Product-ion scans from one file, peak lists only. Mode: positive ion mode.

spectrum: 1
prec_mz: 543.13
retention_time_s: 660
peak_mz: [290.801, 458.531, 482.730]
relInt: [7, 100, 5]

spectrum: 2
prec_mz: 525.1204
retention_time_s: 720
peak_mz: [273.114, 354.166, 363.090]
relInt: [5, 9, 100]

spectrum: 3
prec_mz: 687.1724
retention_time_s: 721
peak_mz: [363.150, 525.208]
relInt: [7, 100]

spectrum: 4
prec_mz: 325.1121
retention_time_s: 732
peak_mz: [144.851, 162.926, 252.957, 258.184, 258.883, 270.958, 288.808, 307.102]
relInt: [5, 8, 7, 4, 11, 19, 100, 5]

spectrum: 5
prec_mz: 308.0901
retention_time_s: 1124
peak_mz: [161.939, 163.107, 163.993, 178.942, 179.980, 181.044, 234.024, 235.058, 292.113]
relInt: [7, 5, 21, 21, 18, 100, 3, 20, 10]

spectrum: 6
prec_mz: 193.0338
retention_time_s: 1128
peak_mz: [146.836, 174.854]
relInt: [4, 100]

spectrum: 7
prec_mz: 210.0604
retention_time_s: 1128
peak_mz: [174.870, 192.773]
relInt: [5, 100]

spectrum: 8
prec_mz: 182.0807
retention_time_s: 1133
peak_mz: [135.950, 164.944]
relInt: [19, 100]

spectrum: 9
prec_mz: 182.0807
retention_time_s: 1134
peak_mz: [135.972, 164.948]
relInt: [16, 100]

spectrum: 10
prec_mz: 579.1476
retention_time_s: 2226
peak_mz: [246.937, 283.122, 289.112, 291.010, 301.092, 302.904, 405.145, 409.143, 411.051, 427.152, 435.048, 543.325, 561.116]
relInt: [14, 5, 21, 22, 18, 3, 3, 21, 16, 100, 3, 6, 6]

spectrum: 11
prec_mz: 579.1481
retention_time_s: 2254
peak_mz: [247.065, 275.041, 289.095, 291.139, 301.115, 303.161, 409.204, 411.195, 427.056, 439.100, 453.082, 560.973]
relInt: [10, 3, 16, 32, 14, 5, 49, 13, 100, 6, 6, 4]

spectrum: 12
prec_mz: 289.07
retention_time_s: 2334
peak_mz: [271.021]
relInt: [100]

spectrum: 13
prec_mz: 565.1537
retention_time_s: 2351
peak_mz: [427.172, 445.107, 457.151, 469.213, 481.134, 499.241, 511.341, 529.258, 547.226]
relInt: [6, 7, 4, 5, 7, 18, 9, 21, 100]

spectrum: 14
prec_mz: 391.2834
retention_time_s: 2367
peak_mz: [131.036, 149.020, 150.140, 166.942, 168.068, 184.899, 187.134, 223.262, 261.281, 261.942, 269.267, 275.147, 279.025, 280.073, 346.201, 373.919, 375.167, 383.199]
relInt: [28, 100, 8, 20, 12, 10, 12, 10, 37, 35, 5, 6, 27, 20, 5, 30, 22, 40]

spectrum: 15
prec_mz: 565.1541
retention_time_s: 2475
peak_mz: [367.165, 385.151, 403.156, 475.204, 499.180, 529.195, 547.110]
relInt: [32, 25, 100, 3, 5, 12, 25]

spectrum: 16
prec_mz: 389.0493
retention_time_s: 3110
peak_mz: [357.178]
relInt: [100]

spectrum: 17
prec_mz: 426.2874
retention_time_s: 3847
peak_mz: [125.942, 140.938, 173.154, 177.213, 189.143, 213.112, 239.024, 273.257, 275.719, 281.135, 294.248, 319.058, 326.337, 327.190, 335.152, 343.219, 359.017, 367.692, 369.086, 374.263, 382.176, 383.263, 390.774, 395.288, 408.279, 409.294, 412.218, 417.290]
relInt: [5, 5, 10, 10, 3, 6, 10, 9, 5, 12, 4, 7, 4, 5, 4, 5, 18, 7, 7, 11, 12, 4, 44, 13, 100, 42, 6, 15]

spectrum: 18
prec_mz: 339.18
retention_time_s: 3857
peak_mz: [125.034, 137.076, 163.106, 166.814, 176.834, 181.196, 187.063, 197.128, 201.177, 223.120, 234.049, 241.130, 251.159, 252.861, 280.272, 281.067, 293.137, 295.126, 300.929, 306.767, 319.103, 320.267, 321.161, 321.847]
relInt: [4, 3, 3, 4, 5, 4, 5, 7, 6, 5, 9, 7, 9, 5, 5, 9, 12, 13, 4, 3, 3, 5, 100, 4]

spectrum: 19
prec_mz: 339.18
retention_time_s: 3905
peak_mz: [111.030, 119.072, 166.946, 267.302, 278.979, 281.264, 283.225, 293.070, 303.240, 315.884, 321.172, 322.239]
relInt: [15, 3, 20, 4, 10, 10, 4, 4, 3, 4, 100, 5]

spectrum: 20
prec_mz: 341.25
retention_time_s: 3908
peak_mz: [244.273, 271.005, 283.116, 295.130, 323.243]
relInt: [5, 4, 5, 9, 100]

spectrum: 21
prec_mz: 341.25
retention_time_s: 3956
peak_mz: [295.213, 305.261, 323.232]
relInt: [3, 4, 100]

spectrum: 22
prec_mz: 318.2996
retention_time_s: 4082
peak_mz: [265.368, 282.384, 300.294]
relInt: [3, 40, 100]

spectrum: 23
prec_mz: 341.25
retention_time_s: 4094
peak_mz: [217.186, 305.189, 323.243]
relInt: [4, 4, 100]

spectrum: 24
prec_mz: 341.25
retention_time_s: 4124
peak_mz: [247.216, 323.236]
relInt: [3, 100]

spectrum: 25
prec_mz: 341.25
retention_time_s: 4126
peak_mz: [165.180, 224.895, 285.310, 287.065, 323.235]
relInt: [4, 7, 12, 12, 100]

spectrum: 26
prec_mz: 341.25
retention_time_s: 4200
peak_mz: [146.884, 172.901, 183.060, 213.099, 216.981, 295.049, 305.198, 323.238, 324.147]
relInt: [5, 3, 5, 4, 7, 5, 4, 100, 7]

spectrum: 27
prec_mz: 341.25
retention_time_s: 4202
peak_mz: [247.244, 323.244]
relInt: [5, 100]

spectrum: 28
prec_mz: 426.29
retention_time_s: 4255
peak_mz: [227.194, 229.285, 245.976, 264.173, 269.883, 327.269, 363.155, 369.151, 373.667, 380.046, 385.198, 390.021, 391.317, 398.180, 408.277, 411.336]
relInt: [12, 19, 49, 25, 12, 15, 21, 9, 12, 21, 17, 11, 31, 13, 100, 24]

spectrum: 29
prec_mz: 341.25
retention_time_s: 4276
peak_mz: [201.058, 245.230, 247.230, 305.354, 323.231]
relInt: [3, 4, 6, 4, 100]

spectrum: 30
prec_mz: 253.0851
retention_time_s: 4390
peak_mz: [129.022, 151.027, 152.026, 225.000, 226.080, 238.164, 239.046]
relInt: [8, 100, 20, 5, 5, 19, 5]

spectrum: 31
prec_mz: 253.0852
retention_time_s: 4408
peak_mz: [128.960, 140.927, 150.980, 151.946, 165.062, 167.072, 196.954, 225.017, 238.102, 251.283, 253.085]
relInt: [7, 3, 100, 5, 3, 4, 10, 6, 19, 6, 72]

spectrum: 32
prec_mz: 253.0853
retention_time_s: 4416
peak_mz: [129.897, 151.025, 152.039, 167.100, 196.884, 197.931, 225.082, 236.054, 238.149, 239.163]
relInt: [12, 100, 44, 6, 8, 7, 14, 11, 10, 22]

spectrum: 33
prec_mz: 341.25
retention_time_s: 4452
peak_mz: [135.053, 247.248, 299.075, 323.241]
relInt: [4, 7, 3, 100]

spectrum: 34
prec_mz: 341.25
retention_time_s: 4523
peak_mz: [211.111, 247.289, 323.234]
relInt: [3, 3, 100]

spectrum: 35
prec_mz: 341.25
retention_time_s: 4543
peak_mz: [323.237]
relInt: [100]

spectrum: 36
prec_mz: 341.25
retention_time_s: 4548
peak_mz: [323.234]
relInt: [100]

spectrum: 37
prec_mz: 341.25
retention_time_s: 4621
peak_mz: [135.004, 247.205, 323.241]
relInt: [3, 4, 100]

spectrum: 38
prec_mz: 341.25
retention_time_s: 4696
peak_mz: [323.246]
relInt: [100]

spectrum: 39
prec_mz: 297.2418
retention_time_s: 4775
peak_mz: [197.020, 219.077, 221.208, 239.266, 251.131, 261.138, 279.231, 281.149]
relInt: [4, 3, 3, 13, 5, 6, 100, 4]

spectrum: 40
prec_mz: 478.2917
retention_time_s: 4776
peak_mz: [337.305, 460.234]
relInt: [100, 8]

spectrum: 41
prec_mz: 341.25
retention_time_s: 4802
peak_mz: [247.190, 323.234]
relInt: [5, 100]

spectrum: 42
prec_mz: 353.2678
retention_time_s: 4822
peak_mz: [173.137, 233.191, 243.162, 261.297, 279.224, 317.372, 335.267]
relInt: [5, 5, 29, 100, 12, 5, 70]

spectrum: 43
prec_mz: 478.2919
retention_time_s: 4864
peak_mz: [337.327, 417.078, 460.192]
relInt: [53, 6, 100]

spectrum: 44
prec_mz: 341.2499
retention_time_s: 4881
peak_mz: [247.227, 305.324, 323.239]
relInt: [5, 5, 100]

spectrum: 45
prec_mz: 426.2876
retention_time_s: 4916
peak_mz: [132.871, 156.151, 174.811, 184.041, 243.958, 247.281, 271.073, 291.365, 293.202, 295.721, 336.176, 342.017, 353.961, 357.153, 364.344, 368.038, 369.994, 377.080, 381.085, 382.282, 385.253, 390.459, 396.379, 397.758, 408.285, 409.399, 411.069, 416.313]
relInt: [4, 6, 5, 4, 4, 4, 4, 5, 7, 11, 4, 10, 3, 12, 4, 13, 4, 4, 5, 4, 5, 21, 4, 9, 100, 16, 11, 10]

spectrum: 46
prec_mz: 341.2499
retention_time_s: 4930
peak_mz: [247.177, 305.203, 323.243]
relInt: [6, 3, 100]

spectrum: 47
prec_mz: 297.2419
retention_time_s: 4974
peak_mz: [239.163, 251.229, 255.285, 261.211, 279.235]
relInt: [8, 3, 3, 4, 100]

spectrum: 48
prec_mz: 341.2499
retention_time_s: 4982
peak_mz: [247.301, 323.245]
relInt: [5, 100]

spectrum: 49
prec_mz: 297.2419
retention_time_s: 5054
peak_mz: [197.084, 209.144, 221.194, 237.253, 239.188, 251.283, 261.282, 279.228]
relInt: [7, 3, 4, 8, 18, 5, 8, 100]

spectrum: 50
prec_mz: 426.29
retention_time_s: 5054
peak_mz: [155.016, 212.022, 229.228, 237.165, 249.299, 263.213, 281.302, 284.112, 285.189, 286.195, 296.777, 304.339, 332.240, 333.094, 339.279, 343.299, 356.886, 371.287, 372.914, 377.367, 382.085, 391.002, 395.162, 398.424, 403.722, 408.274, 409.241, 411.140]
relInt: [7, 4, 4, 8, 4, 6, 9, 16, 4, 6, 4, 4, 6, 4, 19, 4, 13, 11, 15, 10, 9, 21, 26, 9, 5, 100, 17, 4]

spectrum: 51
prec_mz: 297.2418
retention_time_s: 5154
peak_mz: [196.992, 203.111, 237.249, 239.026, 254.929, 261.253, 279.240]
relInt: [5, 3, 7, 11, 3, 3, 100]

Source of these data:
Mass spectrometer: LTQ-FT
